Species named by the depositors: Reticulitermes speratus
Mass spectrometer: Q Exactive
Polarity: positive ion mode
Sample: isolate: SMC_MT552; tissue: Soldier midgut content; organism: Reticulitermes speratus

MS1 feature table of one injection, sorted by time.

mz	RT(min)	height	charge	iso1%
350.0602	32.49	2.8e4	-	-
431.2383	32.49	2.5e4	-	-
304.2714	32.49	2.3e4	-	-
728.5236	32.52	9.0e4	1	57
859.5311	32.52	5.5e4	-	-
740.4651	32.52	2.9e4	1	56
577.5192	32.52	2.8e4	-	-
745.5863	32.58	6.4e4	1	40
713.4946	32.58	4.3e4	-	-
680.3359	32.58	2.2e4	-	-
306.8942	32.58	2.2e4	-	-
628.4678	32.65	9.3e4	1	50
644.4420	32.65	6.1e4	-	-
693.4100	32.65	5.6e4	-	-
305.2155	32.65	3.8e4	-	-
742.5751	32.65	3.7e4	-	-
345.9395	32.65	3.2e4	-	-
689.4973	32.68	4.4e4	-	-
411.3622	32.68	2.6e4	-	-
348.0710	32.68	2.6e4	-	-
241.1224	32.68	2.4e4	-	-
766.5615	32.68	2.2e4	-	-
447.3964	32.72	6.6e4	-	-
705.4714	32.72	4.9e4	-	-
359.9935	32.76	4.1e4	-	-
521.4539	32.76	3.3e4	-	-
336.8432	32.76	3.0e4	-	-
238.1884	32.76	2.2e4	-	-
247.1046	32.76	2.2e4	-	-
499.4723	32.79	4.3e4	-	-
520.3330	32.79	4.3e4	-	-
828.5167	32.79	2.9e4	-	-
923.5038	32.83	1.2e5	1	42
907.5292	32.83	8.9e4	1	53
576.4991	32.83	5.6e4	-	-
919.4869	32.83	3.7e4	-	-
985.4715	32.83	3.5e4	-	-
387.9521	32.83	3.1e4	-	-
318.1531	32.83	2.9e4	-	-
227.2006	32.83	2.4e4	-	-
441.8882	32.83	2.4e4	-	-
285.2427	32.83	2.3e4	-	-
328.2848	32.83	2.2e4	-	-
534.4887	32.87	6.8e4	-	-
917.4854	32.87	3.8e4	-	-
476.3066	32.87	3.1e4	-	-
378.9779	32.87	3.0e4	-	-
274.9386	32.87	2.7e4	-	-
700.5732	32.90	1.0e5	1	44
304.2299	32.90	5.8e4	-	-
820.5263	32.90	5.4e4	-	-
722.5572	32.93	7.0e4	1	38
804.5521	32.93	6.5e4	1	69
657.5335	32.93	6.2e4	-	-
730.5806	32.93	5.1e4	-	-
734.4719	32.93	5.0e4	-	-
738.5290	32.93	4.1e4	-	-
697.5262	32.93	3.5e4	-	-
258.8994	32.93	2.6e4	-	-
774.4605	32.93	2.6e4	-	-
262.1652	32.93	2.6e4	-	-
448.3999	32.93	2.5e4	-	-
289.2368	32.93	2.2e4	-	-
739.5730	32.97	7.0e4	-	-
562.4472	32.97	6.7e4	-	-
833.2427	32.97	3.6e4	-	-
234.9564	32.97	2.3e4	-	-
750.4463	33.01	4.3e4	-	-
243.0427	33.01	3.8e4	-	-
245.1747	33.01	2.8e4	-	-
887.5608	33.05	1.3e5	1	55
766.5593	33.05	1.1e5	-	-
762.5306	33.05	8.7e4	1	40
947.5030	33.05	8.1e4	-	-
627.5353	33.05	7.9e4	-	-
398.7622	33.05	6.1e4	-	-
638.6086	33.05	4.1e4	-	-
941.4856	33.05	3.2e4	-	-
727.5739	33.05	3.0e4	-	-
256.2633	33.05	2.5e4	-	-
282.9049	33.05	2.3e4	-	-
858.4962	33.08	6.6e4	-	-
865.5237	33.08	5.5e4	-	-
792.5402	33.08	4.2e4	-	-
588.4994	33.08	4.1e4	-	-
555.3540	33.08	3.4e4	-	-
761.2215	33.08	3.3e4	-	-
662.5125	33.08	3.2e4	-	-
269.2474	33.08	2.7e4	-	-
237.1120	33.08	2.3e4	-	-
287.0890	33.08	2.2e4	-	-
724.5705	33.12	9.8e4	1	52
842.5223	33.12	9.8e4	1	45
860.4968	33.12	5.7e4	-	-
648.4971	33.12	3.8e4	-	-
438.3791	33.12	3.5e4	-	-
792.5907	33.12	3.4e4	-	-
447.2303	33.12	2.8e4	-	-
330.9768	33.12	2.5e4	-	-
512.3311	33.12	2.2e4	-	-
743.5432	33.16	6.9e4	-	-
868.5921	33.16	6.8e4	1	63
917.5446	33.16	5.7e4	1	57
873.5474	33.16	4.0e4	-	-
348.0710	33.16	2.7e4	-	-
254.2115	33.16	2.3e4	-	-
379.0976	33.16	2.3e4	-	-
923.5040	33.19	1.3e5	1	51
907.5290	33.19	9.8e4	1	54
919.4852	33.19	5.4e4	-	-
512.5040	33.19	4.1e4	-	-
638.2705	33.19	4.0e4	-	-
676.2985	33.19	3.6e4	-	-
731.5972	33.19	3.6e4	-	-
658.5101	33.19	3.2e4	-	-
251.0468	33.19	3.0e4	-	-
244.1907	33.19	3.0e4	-	-
304.1757	33.19	2.4e4	-	-
695.5077	33.23	4.8e4	-	-
711.4814	33.23	4.5e4	-	-
910.5104	33.23	3.8e4	-	-
827.5055	33.23	3.3e4	-	-
236.9083	33.26	4.7e4	-	-
681.2535	33.26	3.6e4	-	-
392.9939	33.26	3.4e4	-	-
360.9904	33.30	8.8e4	-	-
608.5020	33.30	5.5e4	-	-
457.2715	33.30	3.4e4	-	-
330.9157	33.30	3.3e4	-	-
313.1434	33.30	3.2e4	-	-
554.5146	33.34	1.0e5	-	-
936.5274	33.37	1.1e5	1	67
401.2621	33.37	7.5e4	-	-
592.4698	33.37	7.2e4	-	-
445.1203	33.37	5.9e4	-	-
749.5799	33.37	4.7e4	-	-
239.1431	33.37	4.4e4	-	-
755.5468	33.37	4.2e4	-	-
411.2506	33.37	3.0e4	-	-
811.5987	33.40	1.3e5	-	-
904.5416	33.40	1.3e5	1	64
883.5100	33.40	1.1e5	-	-
789.5763	33.40	8.7e4	1	57
864.5260	33.40	8.5e4	-	-
952.4990	33.40	7.8e4	1	73
490.3179	33.40	6.9e4	-	-
804.0598	33.40	6.7e4	-	-
900.5553	33.40	6.0e4	-	-
916.5714	33.40	5.4e4	-	-
838.0560	33.40	5.0e4	-	-
834.2393	33.40	4.5e4	-	-
288.2171	33.40	4.3e4	-	-
882.5071	33.40	4.1e4	-	-
321.2466	33.40	4.1e4	-	-
740.4645	33.40	4.0e4	-	-
345.1309	33.40	3.8e4	-	-
274.2739	33.40	2.9e4	-	-
285.2060	33.40	2.9e4	-	-
246.1700	33.40	2.8e4	-	-
784.6835	33.45	1.2e5	-	-
678.5078	33.45	1.0e5	1	47
940.5469	33.45	9.8e4	-	-
468.3045	33.45	9.8e4	-	-
920.5112	33.45	7.6e4	-	-
1011.5496	33.45	6.8e4	-	-
384.3474	33.45	6.8e4	-	-
784.7843	33.45	6.1e4	-	-
747.6016	33.45	5.1e4	-	-
570.4577	33.45	5.0e4	-	-
423.7771	33.45	4.7e4	-	-
273.1849	33.45	4.0e4	-	-
609.5069	33.48	4.8e4	-	-
328.0115	33.48	4.5e4	-	-
305.2154	33.48	3.6e4	-	-
283.2253	33.48	3.6e4	-	-
611.4656	33.51	7.6e4	-	-
696.4380	33.51	4.9e4	-	-
436.3423	33.51	4.0e4	-	-
645.5343	33.51	3.2e4	-	-
251.1641	33.51	2.8e4	-	-
614.4873	33.55	8.5e4	-	-
647.5491	33.55	8.4e4	1	42
681.5317	33.55	7.0e4	-	-
834.5270	33.55	5.8e4	-	-
249.1546	33.55	2.8e4	-	-
330.0086	33.55	2.8e4	-	-
724.5729	33.59	1.2e5	-	-
630.4628	33.59	5.8e4	-	-
304.1897	33.59	3.1e4	-	-
304.3043	33.59	2.6e4	-	-
730.5407	33.62	1.2e5	-	-
810.5322	33.62	1.1e5	1	57
868.5913	33.62	6.6e4	1	44
800.4763	33.62	5.8e4	-	-
342.9623	33.62	3.4e4	-	-
452.3218	33.62	2.7e4	-	-
230.1237	33.62	2.5e4	-	-
776.4617	33.66	1.3e5	1	40
760.4864	33.66	1.1e5	1	43
711.5423	33.66	7.3e4	1	36
